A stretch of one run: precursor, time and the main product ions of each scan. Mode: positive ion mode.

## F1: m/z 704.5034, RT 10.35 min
strong (>30%): 365.135
medium (5-30%): 687.131 337.108 702.496 445.276 701.485 81.030 215.142 700.988 702.141 366.138 664.219 682.460 544.347 661.687 267.850 101.095 203.134 701.387 686.809 117.087 175.132

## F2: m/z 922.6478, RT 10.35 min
strong (>30%): 922.642
medium (5-30%): 789.986 677.980 685.442 920.155 321.929 565.978 791.026 844.110 918.956 206.146 918.600 919.680 453.937 920.674 99.081 545.958 101.074 433.951 679.003 262.194 247.931

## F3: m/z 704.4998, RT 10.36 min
strong (>30%): 365.135
medium (5-30%): 686.788 701.401 87.044 366.138 579.982 702.539 687.134 701.992 364.250 702.381 186.135 233.172 345.251 354.230 390.320 642.992 439.303 286.858 685.464
weak (<5%): 81.032 563.390

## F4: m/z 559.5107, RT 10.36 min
strong (>30%): 559.515
medium (5-30%): 87.040 557.380 107.897 556.371
weak (<5%): 515.302 306.277 226.956 468.475 425.215 444.975 117.092 90.980 220.202 284.259 343.953 422.218 556.978 457.132 520.236 557.474 281.147

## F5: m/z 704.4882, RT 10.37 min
strong (>30%): 365.136
medium (5-30%): 686.795 87.045 701.470 366.133 702.499 687.149 247.833 234.177 117.091 175.134 287.199 702.550 99.078 554.395 701.417 702.008 677.456 81.031 227.811 380.789 701.114

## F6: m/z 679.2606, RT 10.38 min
strong (>30%): 365.136 337.107 677.410
medium (5-30%): 366.142 338.106 663.446 117.089 380.248 267.179 607.389 551.330 439.205 438.290 505.336 447.291 495.268 244.165 87.045 409.262 664.458 371.233 351.222

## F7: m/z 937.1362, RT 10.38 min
strong (>30%): 937.137 935.161 934.656
medium (5-30%): 934.161 337.101 273.100 933.274 935.081 913.636 934.955 902.600 907.622 934.542 879.742 933.148 901.590 903.140 501.320 99.081 590.049 528.976 686.818

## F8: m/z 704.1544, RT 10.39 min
strong (>30%): 365.135
medium (5-30%): 704.152 87.044 233.176 186.120 117.089 81.030 366.131 702.141 686.812 702.464 365.085 701.545 255.153 621.418 700.989 616.487 99.078 344.901 701.989 701.462 287.185

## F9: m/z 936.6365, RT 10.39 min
strong (>30%): 936.645
medium (5-30%): 934.169 934.654 913.631 932.141 914.190 933.128 914.127 914.658 705.479 932.654 905.592 157.119 273.098 880.266 337.092 934.982 697.989 912.991 923.313 767.035 423.370

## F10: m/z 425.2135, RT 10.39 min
strong (>30%): 425.216
medium (5-30%): 90.976 365.140 162.991
weak (<5%): 233.193 309.124 159.075 299.116 180.989 286.991 89.058 379.188 190.966 225.070 258.983 337.109 354.976 410.305 422.965 423.179 423.146 359.206

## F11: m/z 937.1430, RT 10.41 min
strong (>30%): 937.136 934.668
medium (5-30%): 934.162 337.103 914.632 932.639 935.186 933.147 914.127 857.603 634.983 934.598 922.990 719.571 291.730 679.449 795.746 802.898 365.149 427.228 902.615 158.978

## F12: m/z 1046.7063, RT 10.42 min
strong (>30%): 1046.707 1044.728
medium (5-30%): 1044.239 1024.701 87.042 1024.219 1023.682 1025.195 679.444 337.109
weak (<5%): 727.464 1042.252 108.079 669.929 701.451 711.872 364.949 854.581 995.711 1044.897 132.967 145.089

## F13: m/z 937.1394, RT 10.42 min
strong (>30%): 937.144
medium (5-30%): 935.163 934.667 934.154 935.089 337.112 157.120 656.468 932.618 914.637 902.109 365.133 913.639 918.629 787.677 407.311 860.588 935.627
weak (<5%): 101.071 424.522 560.328 661.443

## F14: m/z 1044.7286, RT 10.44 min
strong (>30%): 1044.721 1024.213 87.044
medium (5-30%): 1042.751 1023.702 1025.192 1024.711 1041.757 621.425 487.337 853.571 159.142 447.291 981.578 337.100 737.487 775.063 1013.552 417.240 561.365 714.000 1024.790

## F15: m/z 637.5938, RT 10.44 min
strong (>30%): 101.071
medium (5-30%): 337.108 282.276 311.302 365.131 283.265 537.544 615.213 343.241 635.421 189.118 447.459 634.453 107.967 352.247 415.272 606.910 599.013 439.286 200.121 261.172 310.279

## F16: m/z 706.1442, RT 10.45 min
strong (>30%): 706.148 365.137
medium (5-30%): 704.488 704.155 87.043 117.090 703.812 679.460 233.174
weak (<5%): 313.197 273.187 175.134 447.285 229.144 200.119 366.134 331.211 81.031 302.211 306.206 247.826 686.812

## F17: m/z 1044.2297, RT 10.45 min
strong (>30%): 1044.226 87.044 1024.220 175.136 233.172 1023.699
medium (5-30%): 559.510 1042.247 117.090 338.121 1041.752 255.150 679.460 1032.249 203.131 1024.684 1032.743 313.193 1041.684 689.957 226.964 449.308

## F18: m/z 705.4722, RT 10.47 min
strong (>30%): 705.466 365.136
medium (5-30%): 703.816 87.044 81.031 366.138 186.123 117.093 175.133 244.169 389.253 621.424 215.143 702.508
weak (<5%): 447.291 200.123 505.327 157.127 203.127 287.188 305.872 525.354

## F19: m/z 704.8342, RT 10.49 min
strong (>30%): 365.136 704.832 244.167 87.043 233.173 81.031 305.875 273.184 389.258
medium (5-30%): 117.090 447.295 702.501 99.078 563.371 525.347 699.162 215.143 302.209 313.195 679.461 363.914 157.118

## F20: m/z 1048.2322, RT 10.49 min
strong (>30%): 1046.704 1048.222
medium (5-30%): 1045.240 1044.736 87.044 1044.237 1045.721 1045.757 1023.697 1024.207 1046.621
weak (<5%): 1046.243 737.517 1024.707 1044.615 1045.973

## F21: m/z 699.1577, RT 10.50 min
strong (>30%): 87.042 560.519 559.515 117.091 186.125 244.168 247.830 696.474 215.144 695.974 696.143 525.853 267.182 255.157 505.340 175.136 81.031 452.287 466.295
medium (5-30%): 99.080 564.381 695.478

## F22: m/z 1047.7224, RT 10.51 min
strong (>30%): 1047.723
medium (5-30%): 1044.733 1045.240 1044.223 1045.756 87.044 1024.223
weak (<5%): 1023.703 1045.062 81.032 1044.120 677.430 417.246 1046.158 261.176 1024.698 911.636 200.129 1014.370 1018.726 1033.323 1044.352

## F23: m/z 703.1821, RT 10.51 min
strong (>30%): 365.135 87.045 409.269 117.090 380.248 267.179 186.125 175.132 467.310 447.290 621.422 699.490 679.459 467.818 233.174 305.870
medium (5-30%): 325.221 699.147 389.254 438.290 229.141 496.329

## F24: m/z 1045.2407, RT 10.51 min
strong (>30%): 1045.244 87.045 1024.191 81.032
medium (5-30%): 1042.233 1041.732 447.284 1023.703 737.506 621.424 389.270 1017.714 117.063 206.143 262.187 1042.774 117.093 319.214 175.133 1027.737 115.074 1024.016

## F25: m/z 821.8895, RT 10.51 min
strong (>30%): 821.884 820.236
medium (5-30%): 818.574 87.042 559.516 81.028 560.524 819.884 785.526 763.556 786.506 819.087 818.058 806.205 342.873 806.505 798.551 700.068 819.821 101.101 757.027 819.600

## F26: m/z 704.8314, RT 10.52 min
strong (>30%): 365.136 704.834 117.091 87.043
medium (5-30%): 186.125 325.220 175.133 679.458 215.149 467.308 247.833 157.122 81.031 366.142 99.080 267.179 273.187 101.093 337.105 200.122 698.819 305.869

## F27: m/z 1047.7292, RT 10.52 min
strong (>30%): 1047.723
medium (5-30%): 1045.750 1044.726 1044.229 1045.247 795.539
weak (<5%): 87.044 1023.688 1024.211 117.090 1024.696 737.500 81.031 1043.259 389.251 738.574 911.623 563.376 399.199 1045.551 1027.717 824.558

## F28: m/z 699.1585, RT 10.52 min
strong (>30%): 87.044 117.093 175.132 696.484 621.416 467.310 447.292 186.124 215.149 99.080 563.375 409.260 554.381 305.871 247.832
medium (5-30%): 583.391 429.293 157.124 560.514 438.301 248.165 505.326

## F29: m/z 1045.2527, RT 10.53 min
strong (>30%): 1024.700 1024.205 853.586 117.088 679.465 87.045 1042.702 203.126 337.102 81.034 157.124 447.274 706.824 1023.691 795.551 969.678 1043.742 319.211 1041.742
medium (5-30%): 303.204 417.249 429.287

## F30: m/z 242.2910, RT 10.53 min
strong (>30%): 85.101 133.975 185.084
medium (5-30%): 223.064 179.979 143.966

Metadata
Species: Homo sapiens
Mass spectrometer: maXis
Material: feces
Dataset: Danone fermentation study
Repository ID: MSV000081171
